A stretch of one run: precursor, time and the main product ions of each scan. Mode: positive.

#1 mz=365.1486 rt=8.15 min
90.9794 8
226.9662 5
243.1104 9
300.8962 7
365.1492 100

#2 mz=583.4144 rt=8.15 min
117.0957 1
157.1095 1
267.1709 2
337.1160 1
580.4031 1
580.9099 1
581.4143 2
583.4130 100

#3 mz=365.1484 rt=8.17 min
90.9803 5
243.1062 12
300.8937 7
363.2169 4
365.1470 100

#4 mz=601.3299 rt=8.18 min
179.0735 15
259.0423 12
315.1082 38
471.1893 8
499.2615 10
501.2764 5
527.2546 13
545.2657 15
599.4344 5
601.3311 100

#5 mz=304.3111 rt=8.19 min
80.0530 15
304.3116 100

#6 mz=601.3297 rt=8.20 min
179.0740 13
259.0433 17
315.1078 39
316.1112 6
471.1914 10
499.2588 9
527.2532 18
545.2660 18
546.2728 6
601.3311 100

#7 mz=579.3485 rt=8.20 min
162.9857 7
180.9959 41
199.0071 8
235.0079 28
244.9924 16
263.0045 100
264.0085 8
319.0708 12
393.1439 7
449.2108 7

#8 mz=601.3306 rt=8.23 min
179.0743 14
259.0437 17
315.1084 43
316.1115 6
471.1915 10
499.2605 12
501.2756 5
527.2562 17
545.2656 15
601.3314 100

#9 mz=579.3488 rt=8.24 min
162.9853 9
180.9959 44
199.0067 12
216.9979 7
235.0086 30
237.0604 7
244.9940 19
263.0043 100
264.0078 11
319.0703 12

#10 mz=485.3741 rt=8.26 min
342.8872 5
483.3149 4
483.4004 7
485.3741 100

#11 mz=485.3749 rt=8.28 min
220.9407 5
443.3194 7
483.3649 10
485.3721 100

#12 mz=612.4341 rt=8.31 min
175.1380 1
315.1072 2
317.1829 3
337.1157 1
582.4014 1
609.4326 4
609.9343 2
610.4257 2
612.4346 100

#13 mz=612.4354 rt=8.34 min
179.0771 1
269.1480 1
315.1067 1
317.1837 2
505.3408 1
609.3707 1
609.4320 3
609.9263 2
610.4028 1
612.4336 100

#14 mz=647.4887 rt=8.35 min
337.1160 92
338.1159 8
612.4380 7
612.9357 5
645.4387 5
647.4908 100

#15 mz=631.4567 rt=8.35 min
220.9423 3
288.9350 3
305.1650 3
333.1769 3
589.3771 4
628.4357 10
628.9301 4
629.4343 16
629.4757 16
631.4583 100

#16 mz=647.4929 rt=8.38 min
337.1162 90
338.1172 9
612.4329 5
612.9368 4
647.4918 100

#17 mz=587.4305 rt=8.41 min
315.1706 2
411.3753 3
541.3043 6
542.3148 2
584.4065 24
584.9042 10
585.4048 10
585.4481 12
587.4315 100

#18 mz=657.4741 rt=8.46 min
654.5067 2
655.4524 4
657.4738 100

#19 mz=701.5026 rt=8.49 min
226.9606 2
337.1169 2
365.1548 3
421.3069 2
698.4887 2
699.4091 2
699.4763 4
701.5030 100

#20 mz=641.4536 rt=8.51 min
117.0962 2
305.1670 3
325.2093 5
337.1177 4
611.9310 2
638.4693 4
639.4505 7
639.9407 2
641.4553 100

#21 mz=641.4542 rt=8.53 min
117.0930 1
305.1621 1
325.2091 2
337.1158 3
460.8387 1
638.4628 1
639.3584 1
639.4328 3
639.4713 3
641.4552 100

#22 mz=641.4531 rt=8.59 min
325.2089 1
337.1153 1
638.4474 1
638.9382 1
639.4370 2
641.4537 100

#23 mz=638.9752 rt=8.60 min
117.0943 92
305.1655 36
325.2055 34
337.1082 54
458.8600 32
571.4056 32
635.4233 36
635.4584 61
636.4266 60
637.4587 100

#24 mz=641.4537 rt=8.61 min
117.0929 1
157.1281 1
175.1395 1
303.1520 1
305.1617 1
325.2085 1
638.3987 1
638.4428 1
639.4357 1
641.4553 100

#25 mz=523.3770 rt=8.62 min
520.3879 3
521.3586 42
523.3757 100

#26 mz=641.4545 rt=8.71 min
305.1667 8
325.2108 13
337.1156 8
460.8317 7
604.9235 5
638.4175 10
639.4297 10
641.4511 100

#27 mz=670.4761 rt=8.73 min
337.1156 3
667.4814 5
667.5352 5
667.9117 2
668.4616 5
668.5267 3
670.4758 100

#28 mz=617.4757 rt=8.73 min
317.1831 5
337.1134 2
393.9800 3
456.0024 3
476.0088 5
478.0026 5
540.0192 17
558.0344 5
615.4453 13
617.4761 100

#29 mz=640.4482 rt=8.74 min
322.8739 4
325.2099 5
337.1158 10
390.8579 5
637.4157 7
637.4592 9
637.9201 5
638.4290 6
638.5090 5
640.4468 100

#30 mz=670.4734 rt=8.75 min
337.1210 1
667.4157 3
667.5203 3
667.9031 1
668.4501 1
668.5419 2
668.6400 1
670.4758 100

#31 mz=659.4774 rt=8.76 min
656.4735 41
657.3978 24
657.4978 100

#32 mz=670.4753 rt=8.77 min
175.1365 1
311.3080 1
337.1168 1
667.4486 1
667.5139 1
668.4412 1
668.5190 1
670.4747 100

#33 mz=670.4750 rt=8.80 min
117.0896 1
389.2626 1
447.3059 1
448.3017 1
505.3500 1
667.4568 1
667.5132 1
667.9084 1
668.4366 1
670.4756 100

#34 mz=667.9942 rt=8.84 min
117.0946 32
175.1407 50
331.2226 35
389.2632 36
407.2174 35
505.3419 36
563.3804 36
664.4813 38
665.4766 89
665.5131 100

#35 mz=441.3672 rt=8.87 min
235.1791 32
287.2469 33
438.3605 100
439.3622 40

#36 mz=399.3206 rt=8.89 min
337.1119 8
397.3067 5
397.3418 10
399.3192 100

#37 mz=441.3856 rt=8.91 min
123.1213 4
135.1206 9
149.0986 4
177.1686 7
189.1686 7
233.1963 6
287.2450 11
438.3566 13
439.3713 6
441.3839 100

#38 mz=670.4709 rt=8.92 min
459.3396 7
667.4205 6
667.4714 9
667.9933 4
668.3828 4
668.4650 7
668.5339 4
668.6501 5
670.4741 100

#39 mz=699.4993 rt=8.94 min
226.9568 3
311.3027 2
337.1125 4
349.1909 1
401.2399 3
696.4720 3
697.4800 6
697.9838 2
699.4985 100

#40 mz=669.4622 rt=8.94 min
337.1181 6
666.4890 12
667.4655 17
667.5282 16
667.9604 5
669.4689 100

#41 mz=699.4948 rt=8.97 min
226.9554 2
311.3029 2
337.1065 1
389.2661 1
401.2434 1
447.3028 1
696.4750 1
696.9783 1
697.4818 2
699.4976 100

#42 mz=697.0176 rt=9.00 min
99.0843 21
226.9590 29
337.1180 24
447.3032 30
505.3543 37
621.4407 27
691.6953 25
693.4783 100
694.4752 61
695.4812 41

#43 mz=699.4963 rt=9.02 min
117.0946 1
175.1357 1
226.9597 1
389.2544 1
664.4562 1
697.4869 1
697.9866 1
699.4961 100

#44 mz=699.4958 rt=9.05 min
226.9580 1
337.1163 1
389.2662 1
447.3026 1
505.3475 1
697.4875 1
699.4966 100

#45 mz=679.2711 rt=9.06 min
337.1158 57
338.1154 12
365.1455 100
366.1487 25
677.4634 12

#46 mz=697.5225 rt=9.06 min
117.0916 32
233.1794 34
337.1135 51
447.3044 41
505.3443 75
563.3899 48
621.4359 49
694.4773 94
695.4725 100

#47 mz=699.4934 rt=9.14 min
158.9706 4
184.8954 4
226.9586 14
362.9392 6
422.8310 4
696.5209 4
697.4848 6
697.9788 4
699.4955 100

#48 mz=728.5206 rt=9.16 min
117.0932 1
186.1300 1
447.3108 1
498.8409 1
724.9838 7
725.4891 3
725.9882 2
726.4716 1
727.0098 1
728.5194 100

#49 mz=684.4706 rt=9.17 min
337.1164 4
365.1483 4
366.1514 5
367.1540 7
661.4716 5
680.9579 17
681.4598 14
681.9654 4
682.4651 4
684.4711 100

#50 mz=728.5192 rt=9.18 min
175.1414 1
389.2607 1
447.3060 1
505.3470 1
679.4790 1
724.4883 1
724.9894 2
725.4937 3
728.5189 100

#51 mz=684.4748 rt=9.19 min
337.1158 4
339.1226 3
365.1522 8
366.1487 6
367.1527 5
680.9664 18
681.4664 10
681.5144 5
681.9686 3
684.4715 100

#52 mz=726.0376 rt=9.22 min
117.0942 30
157.1104 23
337.1130 84
338.1165 20
389.2607 30
447.3087 29
563.4017 21
723.4124 37
724.4192 32
724.4877 100

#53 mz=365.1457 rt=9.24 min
90.9788 46
158.9696 25
226.9577 10
243.1077 6
300.8951 8
363.2204 5
365.1482 100

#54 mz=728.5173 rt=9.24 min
117.0932 1
337.1147 2
389.2585 1
447.2993 1
724.9923 1
728.5177 100

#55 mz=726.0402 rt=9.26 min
186.1302 19
337.1140 100
338.1137 18
389.2601 17
505.3502 25
563.3914 17
621.4259 18
679.4703 16
723.5178 17
724.4867 37

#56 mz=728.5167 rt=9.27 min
115.0782 1
175.1374 1
337.1134 4
338.1170 1
389.2626 1
447.3003 1
505.3492 1
728.5175 100

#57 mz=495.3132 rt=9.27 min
90.9787 7
158.9696 23
226.9580 19
382.8440 5
400.8539 5
493.3417 8
495.3114 100

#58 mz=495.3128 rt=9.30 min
90.9789 7
158.9677 13
226.9607 10
240.9251 2
322.8805 2
400.8563 2
495.3145 100

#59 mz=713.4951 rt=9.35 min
330.8945 3
348.9133 2
399.2271 2
690.4993 4
690.9969 3
709.9977 4
710.5729 3
711.4819 4
711.5309 3
713.4948 100

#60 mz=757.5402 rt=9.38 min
175.1381 1
226.9583 1
389.2636 1
447.3066 1
505.3434 1
563.3897 1
754.5161 1
755.5248 1
755.5769 1
757.5390 100

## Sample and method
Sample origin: Homo sapiens
Mass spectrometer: impact
Sample: method: C18 RP-UHPLC, positive mode, Bruker Maxis Impact; material: Stool
Project: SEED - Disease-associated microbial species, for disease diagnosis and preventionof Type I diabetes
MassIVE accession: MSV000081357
